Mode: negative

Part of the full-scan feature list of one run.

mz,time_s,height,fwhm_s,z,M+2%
145.923,1050,1.0e1,7,-,-
1029.607,1051,2.3e1,3,-,-
368.980,1051,1.0e1,3,-,-
280.978,1051,5.1e0,5,-,-
485.280,1052,3.0e1,8,-,-
713.178,1052,2.6e1,13,-,-
737.582,1052,1.9e1,3,-,-
293.184,1052,1.8e1,3,-,-
730.561,1052,1.2e1,4,-,-
486.292,1052,1.5e1,5,-,-
202.858,1052,1.1e1,10,-,-
695.538,1053,3.4e1,8,-,-
915.662,1053,3.2e1,7,1,-
437.332,1053,1.8e1,3,-,-
150.888,1053,1.5e1,5,-,-
277.139,1053,8.1e0,4,-,-
138.015,1053,6.1e0,3,-,-
885.661,1053,2.6e1,10,-,-
263.159,1053,2.6e1,4,-,-
132.901,1053,2.2e1,4,-,-
236.821,1053,2.1e1,5,-,-
184.868,1053,1.7e1,5,-,-
137.893,1053,1.7e1,10,-,-
220.820,1053,1.5e1,5,-,-
182.991,1053,1.4e1,8,-,-
1029.587,1053,1.2e1,4,-,-
961.617,1054,1.7e1,5,-,-
699.500,1054,3.0e1,8,-,-
583.459,1054,1.2e1,4,-,-
466.343,1055,2.3e1,3,-,-
102.931,1055,1.5e1,14,-,-
216.858,1055,1.2e1,4,-,-
901.703,1056,1.4e1,5,-,-
136.863,1056,2.6e1,5,-,-
132.928,1056,7.9e0,4,-,-
127.897,1057,1.4e1,5,-,-
468.327,1057,1.0e1,6,-,-
473.264,1058,3.1e1,5,-,-
572.424,1058,2.0e1,6,-,-
339.210,1058,1.6e1,4,-,-
808.642,1058,1.2e1,4,-,-
760.607,1059,2.2e1,10,-,-
684.482,1059,1.7e1,3,-,-
573.443,1059,1.1e1,5,-,-
102.953,1059,1.1e1,2,-,-
302.805,1059,9.1e0,4,-,-
637.139,1059,9.1e0,5,-,-
125.898,1060,2.9e1,6,-,-
141.925,1060,1.5e1,6,-,-
767.543,1060,6.1e0,4,-,-
730.546,1061,2.1e1,4,-,-
796.595,1061,1.8e1,5,-,-
184.860,1061,1.2e1,3,-,-
312.826,1061,7.1e0,5,-,-
925.216,1062,2.9e1,6,-,-
711.537,1062,1.6e1,4,-,-
198.864,1062,1.2e1,7,-,-
368.977,1062,9.9e0,4,-,-
795.598,1062,2.1e1,4,-,-
102.936,1062,1.8e1,7,-,-
681.527,1063,2.5e1,4,-,-
139.945,1063,1.3e1,7,-,-
212.838,1063,1.3e1,3,-,-
670.493,1063,2.4e1,5,-,-
118.934,1063,1.1e1,5,-,-
730.555,1064,2.1e1,5,-,-
710.553,1064,8.1e0,3,-,-
234.815,1064,8.1e0,4,-,-
759.611,1064,3.8e1,4,-,-
118.903,1064,2.4e1,2,-,-
917.683,1064,1.3e1,3,-,-
160.919,1064,9.1e0,7,-,-
713.179,1065,2.3e1,3,-,-
696.552,1065,1.7e1,3,-,-
761.635,1065,1.2e1,4,-,-
669.499,1065,3.2e1,4,-,-
201.860,1065,2.1e1,4,-,-
407.265,1065,2.0e1,3,-,-
902.663,1065,1.3e1,3,-,-
939.682,1065,6.1e0,3,-,-
152.888,1065,6.1e0,6,-,-
219.875,1065,6.0e0,4,-,-
691.532,1066,2.3e1,5,-,-
667.510,1066,1.7e1,4,-,-
127.901,1067,9.1e0,6,-,-
809.597,1067,6.1e0,4,-,-
109.937,1068,6.1e0,4,-,-
157.865,1071,2.8e1,2,-,-
179.843,1074,3.6e1,3,-,-
157.864,1074,3.0e1,4,-,-
344.727,1074,2.0e1,3,-,-
122.893,1074,3.3e1,3,-,-
728.533,1074,1.6e1,3,-,-
209.833,1075,2.7e1,6,-,-
189.865,1075,1.3e1,4,-,-
144.872,1075,1.5e1,3,-,-
254.831,1076,1.9e1,3,-,-
183.016,1076,1.5e1,3,-,-
517.666,1076,2.5e1,6,-,-
435.715,1076,2.5e1,3,-,-
806.537,1076,1.4e1,4,-,-
135.905,1077,3.0e1,8,-,-
138.872,1077,2.8e1,4,-,-
529.709,1077,2.4e1,5,-,-
130.885,1077,2.2e1,4,-,-
524.690,1077,1.6e1,5,-,-
410.766,1077,2.6e1,4,-,-
496.688,1077,2.6e1,4,-,-
800.546,1077,2.5e1,4,-,-
421.787,1077,2.5e1,6,-,-
114.947,1077,1.4e1,5,-,-
531.692,1078,3.8e1,6,-,-
103.920,1078,3.7e1,5,-,-
525.693,1078,3.4e1,5,-,-
480.715,1078,3.3e1,7,-,-
134.871,1078,3.2e1,7,-,-
443.748,1078,2.7e1,6,-,-
652.633,1078,2.1e1,7,-,-
251.840,1078,1.7e1,4,-,-
646.625,1078,2.9e1,5,-,-
651.630,1078,1.8e1,3,-,-
679.626,1079,2.8e1,3,-,-
734.562,1079,1.8e1,5,-,-
207.833,1079,3.8e1,4,-,-
542.691,1079,1.3e1,3,-,-
658.636,1080,3.6e1,3,-,-
568.699,1080,3.3e1,5,-,-
625.646,1080,2.4e1,4,-,-
435.727,1080,2.4e1,5,-,-
332.800,1080,2.0e1,4,-,-
299.822,1080,1.7e1,2,-,-
183.012,1080,1.6e1,7,-,-
408.776,1080,3.5e1,4,-,-
521.708,1080,3.0e1,3,-,-
146.882,1080,1.7e1,4,-,-
697.562,1080,1.1e1,3,-,-
562.697,1081,2.7e1,4,-,-
335.792,1081,2.2e1,7,-,-
230.869,1081,1.8e1,7,-,-
363.800,1081,1.7e1,3,-,-
346.787,1081,1.4e1,4,-,-
335.797,1081,2.8e1,8,-,-
515.691,1081,2.4e1,4,-,-
581.637,1081,1.4e1,4,-,-
253.836,1082,3.5e1,3,-,-
687.624,1082,2.6e1,6,-,-
186.879,1082,1.9e1,8,-,-
278.846,1082,1.5e1,9,-,-
478.719,1082,1.2e1,6,-,-
129.880,1082,1.5e1,15,-,-
259.873,1082,1.0e1,6,-,-
979.501,1082,9.1e0,3,-,-
716.641,1083,3.7e1,4,-,-
537.705,1083,3.1e1,3,-,-
572.698,1083,2.7e1,8,-,-
206.974,1083,1.3e1,6,-,-
802.554,1083,1.1e1,4,-,-
493.729,1083,2.1e1,3,-,-
535.699,1083,2.0e1,5,-,-
510.733,1083,1.5e1,4,-,-
463.715,1083,1.4e1,5,-,-
245.800,1083,9.5e0,7,-,-
440.830,1083,9.1e0,3,-,-
150.921,1084,1.0e1,6,-,-
302.795,1084,1.0e1,4,-,-
172.873,1085,1.8e1,7,-,-
319.800,1085,1.5e1,4,-,-
689.618,1085,1.1e1,3,-,-
701.637,1085,1.9e1,5,-,-
117.934,1086,1.6e1,14,-,-
786.572,1086,1.0e1,4,-,-
408.780,1086,3.7e1,6,-,-
230.867,1086,1.3e1,6,-,-
216.871,1086,1.1e1,7,-,-
132.871,1086,7.1e0,3,-,-
568.714,1087,2.8e1,3,-,-
745.581,1087,5.1e0,4,-,-
180.905,1088,2.0e1,3,-,-
675.624,1088,6.3e0,4,-,-
542.697,1089,9.1e0,6,-,-
766.576,1089,7.7e0,5,-,-
461.795,1089,6.1e0,4,-,-
688.646,1089,5.1e0,3,-,-
145.927,1089,3.5e1,4,-,-
605.669,1089,1.9e1,7,-,-
378.791,1089,1.0e1,4,-,-
418.770,1089,1.0e1,5,-,-
144.944,1090,1.0e1,4,-,-
105.933,1090,9.1e0,4,-,-
118.945,1090,8.1e0,6,-,-
489.712,1090,7.1e0,6,-,-
229.017,1090,6.1e0,4,-,-
352.851,1090,3.0e1,3,-,-
420.798,1090,2.2e1,5,-,-
180.897,1090,1.8e1,4,-,-
435.718,1090,1.4e1,4,-,-
573.705,1090,1.0e1,5,-,-
100.954,1090,8.1e0,4,-,-
672.652,1090,6.7e0,5,-,-
716.646,1091,1.9e1,4,-,-
459.740,1091,1.6e1,4,-,-
206.971,1091,9.1e0,5,-,-
620.654,1091,9.1e0,4,-,-
188.935,1091,6.1e0,4,-,-
465.775,1091,1.1e1,4,-,-
190.877,1091,1.0e1,3,-,-
656.696,1091,7.1e0,4,-,-
674.602,1091,4.1e0,5,-,-
455.785,1092,9.1e0,5,-,-
479.730,1092,4.1e0,4,-,-
578.705,1092,1.1e1,2,-,-
728.592,1092,9.1e0,3,-,-
456.788,1092,7.1e0,4,-,-
162.893,1093,1.5e1,5,-,-
460.746,1093,7.1e0,4,-,-
677.589,1093,5.2e0,3,-,-
145.934,1093,3.3e1,6,-,-
352.855,1093,2.6e1,8,-,-
308.858,1093,5.1e0,5,-,-
296.826,1093,4.1e0,6,-,-
570.719,1094,3.6e1,4,-,-
715.614,1094,4.1e0,5,-,-
492.703,1094,1.0e1,4,-,-
146.894,1094,6.9e0,3,-,-
742.566,1094,5.1e0,4,-,-
174.879,1095,3.6e1,10,-,-
453.790,1095,2.4e1,6,-,-
408.785,1095,1.9e1,7,-,-
586.699,1095,7.1e0,5,-,-
523.720,1095,7.1e0,3,-,-
524.699,1095,5.1e0,4,-,-
115.921,1095,6.1e0,4,-,-
171.875,1097,1.0e1,4,-,-
178.981,1097,9.1e0,8,-,-
103.947,1097,7.1e0,5,-,-
469.777,1098,2.4e1,7,-,-
424.775,1098,1.2e1,3,-,-
215.866,1098,9.4e0,4,-,-
130.885,1098,7.1e0,4,-,-
739.590,1098,6.1e0,3,-,-
160.890,1098,1.1e1,7,-,-
498.705,1098,6.1e0,3,-,-
566.731,1098,4.1e0,5,-,-
307.857,1099,3.7e1,3,-,-
145.930,1099,2.5e1,8,-,-
364.794,1099,1.6e1,5,-,-
347.799,1099,5.1e0,3,-,-
346.800,1099,4.1e0,5,-,-
262.857,1099,3.3e1,13,-,-
358.802,1099,5.1e0,5,-,-
162.982,1100,1.6e1,11,-,-
440.778,1100,7.1e0,4,-,-
491.702,1100,4.1e0,6,-,-
143.900,1100,3.0e0,3,-,-
531.726,1101,3.6e0,5,-,-
206.972,1101,1.5e1,6,-,-
582.716,1101,8.1e0,5,-,-
129.940,1101,3.0e0,4,-,-
771.559,1101,3.0e0,4,-,-
132.868,1102,1.0e1,5,-,-
138.912,1102,2.1e0,4,-,-
162.987,1102,8.1e0,5,-,-
101.943,1103,1.1e1,6,-,-
178.977,1103,9.1e0,3,-,-
158.895,1103,6.2e0,6,-,-
263.863,1103,3.6e1,2,-,-
526.722,1103,5.1e0,3,-,-
446.715,1103,2.0e0,3,-,-
164.890,1104,8.1e0,5,-,-
358.802,1104,5.1e0,5,-,-
260.864,1104,5.0e0,5,-,-
269.825,1104,3.0e0,3,-,-
165.916,1104,3.0e0,4,-,-
775.582,1104,2.0e0,5,-,-
616.692,1104,6.1e0,4,-,-
785.594,1104,2.0e0,6,-,-
594.651,1104,2.0e0,4,-,-
217.861,1105,3.6e1,9,-,-
145.934,1105,2.1e1,7,-,-
336.858,1105,2.0e1,4,-,-
100.954,1105,4.1e0,4,-,-
105.936,1105,7.9e0,5,-,-
176.861,1105,6.3e0,4,-,-
134.861,1105,6.1e0,7,-,-
222.838,1105,3.0e0,4,-,-
480.725,1105,3.0e0,5,-,-
263.868,1106,2.3e1,4,-,-
103.925,1106,1.5e1,4,-,-
178.980,1106,1.0e1,5,-,-
118.995,1106,9.1e0,8,-,-
687.674,1106,6.1e0,3,-,-
219.855,1106,5.6e0,4,-,-
250.843,1106,5.1e0,4,-,-
101.939,1106,8.1e0,4,-,-
336.783,1106,6.1e0,5,-,-
760.570,1106,2.0e0,5,-,-
100.934,1107,1.2e1,4,-,-
136.904,1107,7.2e0,4,-,-
451.770,1107,7.1e0,5,-,-
140.895,1107,4.1e0,4,-,-
195.921,1107,4.1e0,5,-,-
211.950,1107,2.0e0,4,-,-
146.937,1108,3.8e1,5,-,-
116.927,1108,1.6e1,4,-,-
160.895,1108,1.0e1,8,-,-
134.990,1108,1.0e1,6,-,-
134.866,1108,6.1e0,6,-,-
144.898,1108,5.9e0,3,-,-
115.922,1108,3.0e0,4,-,-
352.851,1108,1.8e1,13,-,-
469.783,1108,1.2e1,8,-,-
290.792,1108,4.4e0,4,-,-
521.708,1108,4.1e0,7,-,-
162.890,1109,1.5e1,4,-,-
483.699,1109,3.0e0,5,-,-
375.829,1109,2.0e0,4,-,-
451.792,1109,5.1e0,4,-,-
452.737,1109,4.1e0,6,-,-
259.872,1110,5.7e0,4,-,-
129.879,1110,8.2e0,5,-,-
610.672,1110,2.0e0,7,-,-
194.917,1111,3.0e0,4,-,-
648.613,1111,2.0e0,4,-,-
116.930,1111,1.8e1,4,-,-
103.920,1111,1.5e1,14,-,-
320.817,1111,3.0e0,5,-,-
263.865,1112,2.9e1,10,-,-
262.856,1112,1.9e1,6,-,-
130.888,1112,7.1e0,6,-,-
150.907,1112,5.1e0,4,-,-
132.876,1113,5.1e0,4,-,-
223.918,1113,3.0e0,4,-,-
508.712,1113,3.0e0,3,-,-
570.714,1113,1.0e1,4,-,-
453.796,1113,6.1e0,4,-,-
115.918,1113,6.1e0,5,-,-
104.925,1113,3.0e0,6,-,-
395.860,1113,2.0e0,4,-,-
151.927,1114,6.1e0,2,-,-
584.710,1114,2.0e0,5,-,-
134.988,1114,1.5e1,3,-,-
117.938,1114,8.1e0,4,-,-
429.811,1114,5.1e0,5,-,-
146.940,1115,3.0e1,15,-,-
611.137,1116,5.0e0,5,-,-
451.778,1116,3.0e0,4,-,-
105.939,1116,8.1e0,5,-,-
186.877,1117,7.5e0,10,-,-
234.846,1117,3.0e0,3,-,-
333.796,1117,3.0e0,7,-,-
232.052,1117,2.0e0,3,-,-
162.982,1117,1.4e1,6,-,-
585.717,1117,2.0e0,4,-,-
146.937,1118,2.8e1,4,-,-
118.993,1118,1.1e1,5,-,-
150.920,1118,7.1e0,7,-,-
274.836,1118,3.0e0,4,-,-
190.927,1119,3.4e1,14,-,-
173.873,1119,3.0e1,5,-,-
206.977,1119,1.8e1,11,-,-
250.839,1119,7.1e0,5,-,-
100.954,1119,6.1e0,4,-,-
334.786,1119,6.1e0,4,-,-
246.943,1119,3.0e0,3,-,-
217.863,1120,2.3e1,8,-,-
116.927,1120,1.3e1,6,-,-
218.868,1120,1.8e1,4,-,-
145.932,1120,1.6e1,4,-,-
219.881,1120,3.0e0,3,-,-
459.731,1120,3.0e0,6,-,-
195.916,1121,3.0e0,2,-,-
262.864,1121,1.1e1,3,-,-
206.972,1122,1.8e1,4,-,-
152.899,1122,1.7e1,13,-,-
178.974,1122,1.0e1,4,-,-
219.830,1122,2.0e0,3,-,-
183.017,1122,1.8e1,16,-,-
105.938,1122,6.1e0,4,-,-
379.780,1123,5.1e0,5,-,-
174.954,1124,3.0e0,7,-,-
156.893,1124,1.2e1,5,-,-
114.948,1124,3.0e0,4,-,-
162.985,1125,1.5e1,3,-,-
235.929,1125,4.1e0,5,-,-
280.853,1125,2.0e0,4,-,-
180.902,1125,5.6e0,4,-,-
129.934,1125,3.0e0,5,-,-
217.865,1126,2.0e1,4,-,-
160.896,1126,1.5e1,4,-,-
103.921,1127,1.4e1,11,-,-
100.938,1127,7.1e0,3,-,-
117.938,1127,5.1e0,4,-,-
173.871,1128,2.0e1,8,-,-
160.891,1128,7.1e0,6,-,-
162.896,1129,1.4e1,6,-,-
134.989,1129,1.6e1,8,-,-
183.012,1129,1.3e1,2,-,-
156.898,1130,1.1e1,9,-,-
189.927,1131,2.0e0,4,-,-
116.930,1131,1.4e1,4,-,-
